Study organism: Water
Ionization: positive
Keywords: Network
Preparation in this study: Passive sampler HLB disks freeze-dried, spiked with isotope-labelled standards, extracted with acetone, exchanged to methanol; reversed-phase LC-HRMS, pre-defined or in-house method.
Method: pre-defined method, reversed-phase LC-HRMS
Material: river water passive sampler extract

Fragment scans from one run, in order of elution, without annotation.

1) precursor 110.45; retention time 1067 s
Very strong [> 50 %]: 58.064
Strong [15–50 %]: 55.052, 59.073, 62.927, 65.037, 79.052, 80.972, 91.051
Medium [4–15 %]: 51.021, 55.054, 64.926, 67.053, 77.037, 93.043

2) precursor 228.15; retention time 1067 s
Very strong [> 50 %]: 55.017, 55.052, 57.067, 57.069, 77.037, 79.052, 91.051, 91.055, 93.067, 105.069, 119.082, 143.083, 169.097, 169.102

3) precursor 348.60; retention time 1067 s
Very strong [> 50 %]: 210.107, 210.111, 335.121, 335.127
Strong [15–50 %]: 91.052, 98.983, 164.922, 164.926, 164.930, 192.095, 203.049, 327.075, 327.080, 332.321

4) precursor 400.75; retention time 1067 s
Very strong [> 50 %]: 283.261, 283.266
Strong [15–50 %]: 55.016, 81.067, 164.919, 164.924, 186.910, 225.108, 284.266, 284.271, 297.275, 297.287, 372.347, 399.181

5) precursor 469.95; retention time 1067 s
Very strong [> 50 %]: 447.296
Strong [15–50 %]: 325.176, 448.300
Medium [4–15 %]: 463.270
Weak [≤ 4 %]: 326.177

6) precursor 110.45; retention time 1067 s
Very strong [> 50 %]: 58.064
Strong [15–50 %]: 55.053, 59.072, 62.927, 65.038, 80.972, 91.052, 93.043
Medium [4–15 %]: 51.021, 64.925, 67.053, 69.044, 77.037, 79.051

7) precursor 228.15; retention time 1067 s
Very strong [> 50 %]: 55.017, 55.054, 57.068, 77.038, 79.052, 79.055, 81.067, 91.052, 93.070, 105.066, 143.082, 143.085, 169.095, 169.100

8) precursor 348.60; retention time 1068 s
Very strong [> 50 %]: 210.109, 210.115
Strong [15–50 %]: 98.982, 98.986, 164.917, 164.921, 192.099, 327.075, 327.080, 328.076, 328.081, 332.326, 332.336, 335.124

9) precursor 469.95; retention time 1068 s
Very strong [> 50 %]: 447.299
Strong [15–50 %]: 325.176, 448.300
Medium [4–15 %]: 326.182, 463.273

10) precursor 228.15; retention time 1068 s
Very strong [> 50 %]: 55.016, 55.053, 57.068, 77.037, 79.053, 91.051, 93.070, 95.084, 105.070, 143.083, 143.087, 155.083, 169.099, 183.116

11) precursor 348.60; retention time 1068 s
Very strong [> 50 %]: 210.107
Strong [15–50 %]: 91.052, 98.982, 98.985, 164.915, 164.921, 270.136, 326.958, 326.971, 327.073, 327.078, 332.336, 335.127, 335.134

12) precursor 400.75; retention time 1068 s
Very strong [> 50 %]: 55.017, 164.917, 283.261, 283.268
Strong [15–50 %]: 81.066, 81.069, 147.115, 164.924, 225.110, 284.266, 297.273, 379.223, 395.211, 399.173

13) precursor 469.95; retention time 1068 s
Very strong [> 50 %]: 447.299
Strong [15–50 %]: 325.174, 448.306
Medium [4–15 %]: 326.180, 463.276

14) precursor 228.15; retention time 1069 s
Very strong [> 50 %]: 55.051, 55.053, 57.069, 77.037, 77.039, 79.053, 91.052, 93.067, 105.069, 143.082, 143.085, 157.100, 169.097, 225.164

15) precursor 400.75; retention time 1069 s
Very strong [> 50 %]: 55.015, 55.017, 164.917, 283.261
Strong [15–50 %]: 164.924, 225.103, 225.112, 225.116, 283.270, 284.261, 297.283, 309.283, 395.206, 399.181

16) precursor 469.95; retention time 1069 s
Very strong [> 50 %]: 447.299
Strong [15–50 %]: 325.176, 448.303
Medium [4–15 %]: 463.276
Weak [≤ 4 %]: 326.180

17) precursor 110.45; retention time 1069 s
Very strong [> 50 %]: 58.064
Strong [15–50 %]: 55.052, 59.071, 62.927, 65.037, 77.037, 80.971, 91.051
Medium [4–15 %]: 51.021, 64.925, 67.053, 79.051, 79.053, 93.043

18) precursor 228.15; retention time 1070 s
Very strong [> 50 %]: 55.052, 57.068, 77.036, 79.052, 81.068, 91.053, 93.067, 93.070, 105.069, 143.085, 169.099, 183.114, 225.160, 225.164

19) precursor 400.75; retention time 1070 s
Very strong [> 50 %]: 55.017, 283.263
Strong [15–50 %]: 55.015, 81.066, 81.068, 142.936, 164.915, 164.921, 164.924, 225.108, 225.116, 309.273, 309.283, 372.349

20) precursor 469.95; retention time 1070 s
Very strong [> 50 %]: 447.299
Strong [15–50 %]: 325.176, 448.303
Medium [4–15 %]: 463.276
Weak [≤ 4 %]: 326.185

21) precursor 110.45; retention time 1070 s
Very strong [> 50 %]: 58.064
Strong [15–50 %]: 55.053, 59.072, 62.927, 65.037, 77.037, 91.053
Medium [4–15 %]: 51.021, 64.924, 67.053, 79.053, 80.971, 93.043, 93.046

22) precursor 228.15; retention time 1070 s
Very strong [> 50 %]: 55.052, 57.067, 77.036, 91.051, 91.055, 93.070, 105.069, 143.083, 169.100
Strong [15–50 %]: 79.052, 79.055, 81.069, 143.080, 225.160

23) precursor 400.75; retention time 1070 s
Very strong [> 50 %]: 55.017, 225.118, 283.259, 283.263, 283.273
Strong [15–50 %]: 81.067, 81.071, 107.083, 164.919, 225.105, 225.110, 225.114, 284.261, 309.278

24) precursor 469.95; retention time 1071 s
Very strong [> 50 %]: 447.299
Strong [15–50 %]: 325.179, 448.303
Medium [4–15 %]: 326.180, 463.270
Weak [≤ 4 %]: 443.185, 449.312

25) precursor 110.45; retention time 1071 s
Very strong [> 50 %]: 58.064
Strong [15–50 %]: 55.052, 59.072, 62.927, 65.037, 77.038, 80.972, 91.053, 93.043
Medium [4–15 %]: 51.022, 67.051, 67.053, 79.052, 91.058

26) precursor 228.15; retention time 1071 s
Very strong [> 50 %]: 57.068, 67.052, 77.037, 79.052, 91.051, 91.054, 93.066, 93.069, 105.069, 143.083, 155.083, 169.095, 169.100, 225.162

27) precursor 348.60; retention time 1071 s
Very strong [> 50 %]: 270.136
Strong [15–50 %]: 91.053, 98.982, 210.113, 242.107, 243.115, 271.148, 272.154, 335.124
Medium [4–15 %]: 192.095, 203.049, 256.124, 327.073, 327.085

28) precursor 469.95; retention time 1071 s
Very strong [> 50 %]: 447.299
Strong [15–50 %]: 325.176, 448.301
Medium [4–15 %]: 443.182, 463.273
Weak [≤ 4 %]: 326.185

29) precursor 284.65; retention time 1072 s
Very strong [> 50 %]: 60.079, 225.160, 225.164
Strong [15–50 %]: 57.069, 157.096, 157.100, 169.100, 171.114, 183.116, 201.042, 201.048, 239.180, 279.085, 279.095

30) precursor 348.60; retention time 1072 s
Very strong [> 50 %]: 270.138
Strong [15–50 %]: 210.107, 210.113, 242.107, 243.112, 243.119, 271.143, 272.150, 272.154, 272.159
Medium [4–15 %]: 256.128, 272.145, 326.961, 335.124

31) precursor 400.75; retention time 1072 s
Very strong [> 50 %]: 142.937, 283.261
Strong [15–50 %]: 55.016, 142.941, 164.921, 164.926, 164.930, 225.114, 283.270, 309.276, 309.283, 327.070, 381.268, 399.176

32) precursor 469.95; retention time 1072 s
Very strong [> 50 %]: 447.302
Strong [15–50 %]: 325.179, 448.306
Medium [4–15 %]: 326.182, 443.182, 459.164, 463.270

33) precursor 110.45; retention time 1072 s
Very strong [> 50 %]: 58.064
Strong [15–50 %]: 55.053, 59.071, 62.927, 65.037, 77.037, 80.972, 91.052
Medium [4–15 %]: 51.022, 64.926, 67.053, 79.051, 79.053, 93.044

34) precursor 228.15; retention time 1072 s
Very strong [> 50 %]: 55.051, 55.053, 57.068, 77.037, 91.052, 93.067, 105.067, 119.084, 169.099
Strong [15–50 %]: 55.016, 67.054, 81.068, 143.080, 159.115

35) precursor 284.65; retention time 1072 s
Very strong [> 50 %]: 57.068, 60.079, 157.098, 169.099, 171.114, 225.162, 225.169, 239.180
Strong [15–50 %]: 55.052, 60.082, 157.101, 169.102, 201.042, 201.048

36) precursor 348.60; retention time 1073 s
Very strong [> 50 %]: 270.141, 271.143
Strong [15–50 %]: 210.109, 210.113, 242.104, 243.112, 243.117, 272.156
Medium [4–15 %]: 135.115, 210.117, 242.113, 256.124, 272.147, 335.124

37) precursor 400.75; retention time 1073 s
Very strong [> 50 %]: 164.913, 164.917, 164.922, 283.254, 283.261, 283.268
Strong [15–50 %]: 55.016, 91.052, 142.934, 142.937, 283.278, 309.273, 309.281, 311.291

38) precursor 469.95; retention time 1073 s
Very strong [> 50 %]: 447.299
Strong [15–50 %]: 325.174, 443.185, 448.300
Medium [4–15 %]: 326.180, 459.167, 463.270
Weak [≤ 4 %]: 164.921, 444.187, 449.309

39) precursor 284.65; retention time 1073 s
Very strong [> 50 %]: 55.052, 57.069, 60.079, 109.102, 169.099, 183.116, 201.042, 201.046, 201.050, 225.164, 279.087, 279.095
Strong [15–50 %]: 81.069, 149.019

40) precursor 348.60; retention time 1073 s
Very strong [> 50 %]: 270.136, 270.141, 271.143
Strong [15–50 %]: 210.109, 243.112, 243.117, 270.152, 271.150, 272.152, 272.156
Medium [4–15 %]: 242.104, 242.109, 271.134, 272.147

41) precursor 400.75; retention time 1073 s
Very strong [> 50 %]: 142.939, 164.919, 283.261, 283.268
Strong [15–50 %]: 121.097, 135.115, 142.934, 164.915, 164.924, 164.930, 283.273, 284.266, 309.273, 309.283

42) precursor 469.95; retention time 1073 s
Very strong [> 50 %]: 447.299
Strong [15–50 %]: 325.176, 443.182, 448.300
Medium [4–15 %]: 164.921, 326.185, 444.193, 445.185, 449.300, 459.161, 463.276
Weak [≤ 4 %]: 444.208, 449.318, 459.197

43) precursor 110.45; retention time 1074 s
Very strong [> 50 %]: 58.064
Strong [15–50 %]: 55.053, 59.072, 62.927, 65.038, 67.053, 77.037, 80.973, 91.052
Medium [4–15 %]: 51.022, 51.024, 64.926, 79.053, 93.043

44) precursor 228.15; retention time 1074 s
Very strong [> 50 %]: 55.053, 57.067, 57.069, 77.038, 79.053, 91.051, 91.054, 93.067, 93.071, 105.066, 105.068, 119.082
Strong [15–50 %]: 81.068, 145.099

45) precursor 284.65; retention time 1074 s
Very strong [> 50 %]: 57.069, 60.078, 60.081, 95.084, 145.102, 157.096, 164.919, 201.044, 225.158, 225.164, 250.965
Strong [15–50 %]: 67.052, 143.083, 279.090

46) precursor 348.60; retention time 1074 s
Very strong [> 50 %]: 270.141
Strong [15–50 %]: 242.108, 243.114, 243.119, 271.136, 271.145, 271.150, 272.152
Medium [4–15 %]: 164.922, 210.111, 256.119, 272.156, 272.165, 335.124

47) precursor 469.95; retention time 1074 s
Very strong [> 50 %]: 443.185, 447.299
Strong [15–50 %]: 325.176, 448.303, 459.157, 463.273
Medium [4–15 %]: 164.919, 326.177, 444.184, 445.188, 449.308, 460.166, 461.166, 464.285

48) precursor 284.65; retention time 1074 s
Very strong [> 50 %]: 57.066, 57.068, 60.077, 60.079, 67.052, 81.067, 95.084, 119.083, 145.097, 164.919, 201.042, 201.046, 225.160, 279.085

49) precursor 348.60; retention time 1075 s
Very strong [> 50 %]: 270.138
Strong [15–50 %]: 243.117, 271.150
Medium [4–15 %]: 57.068, 98.983, 164.920, 210.106, 211.111, 242.106, 256.119, 272.149, 327.083, 335.121, 341.213

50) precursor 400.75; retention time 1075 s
Very strong [> 50 %]: 142.935, 142.939, 164.915, 164.919, 283.256, 283.261
Strong [15–50 %]: 91.054, 142.932, 164.928, 283.275, 309.276, 309.285, 327.080, 391.291

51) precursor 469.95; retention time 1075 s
Very strong [> 50 %]: 443.179, 447.299
Strong [15–50 %]: 325.176, 444.187, 448.303, 459.154, 459.175
Medium [4–15 %]: 164.915, 445.182, 445.270, 460.166, 461.157, 463.270, 463.282

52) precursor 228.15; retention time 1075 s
Very strong [> 50 %]: 55.052, 57.067, 57.069, 77.036, 79.052, 91.052, 91.055, 93.067, 105.067, 169.098
Strong [15–50 %]: 67.052, 79.055, 107.082, 133.100

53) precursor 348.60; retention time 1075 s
Very strong [> 50 %]: 270.138
Strong [15–50 %]: 243.114, 243.119, 271.143, 271.150
Medium [4–15 %]: 210.100, 210.106, 242.108, 256.119, 256.124, 271.134, 272.149, 272.154, 341.208

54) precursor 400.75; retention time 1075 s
Very strong [> 50 %]: 164.919, 283.261
Strong [15–50 %]: 91.051, 142.934, 142.937, 142.941, 164.922, 283.273, 284.266, 309.273, 309.280, 311.296, 377.222, 399.175

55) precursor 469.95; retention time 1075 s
Very strong [> 50 %]: 443.185, 447.302
Strong [15–50 %]: 325.171, 444.187, 444.199, 459.163
Medium [4–15 %]: 164.919, 180.898, 326.184, 445.185, 448.297, 460.163, 461.169, 463.270

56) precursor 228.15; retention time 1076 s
Very strong [> 50 %]: 55.052, 57.067, 57.069, 67.053, 77.037, 79.051, 79.053, 81.069, 91.051, 93.069, 105.070, 111.043, 119.085, 157.098

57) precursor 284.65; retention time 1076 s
Very strong [> 50 %]: 57.068, 57.070, 60.079, 81.069, 164.915, 164.919, 201.040, 201.044, 201.049, 279.087, 279.094, 279.099
Strong [15–50 %]: 69.066, 95.085

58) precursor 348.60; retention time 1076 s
Very strong [> 50 %]: 270.134, 270.138, 271.147
Strong [15–50 %]: 210.102, 210.106, 243.116, 271.140, 271.152, 272.152, 272.156, 335.124, 341.213
Medium [4–15 %]: 272.142, 341.206

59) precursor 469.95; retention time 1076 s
Very strong [> 50 %]: 443.185
Strong [15–50 %]: 164.917, 444.184, 447.296, 448.297, 459.160, 460.178
Medium [4–15 %]: 325.176, 445.179, 449.371, 455.306, 461.160, 463.279, 465.345

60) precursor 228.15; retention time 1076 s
Very strong [> 50 %]: 55.052, 55.054, 57.069, 77.037, 79.051, 79.053, 81.067, 88.073, 91.050, 91.053, 93.067, 93.070, 105.067, 155.067
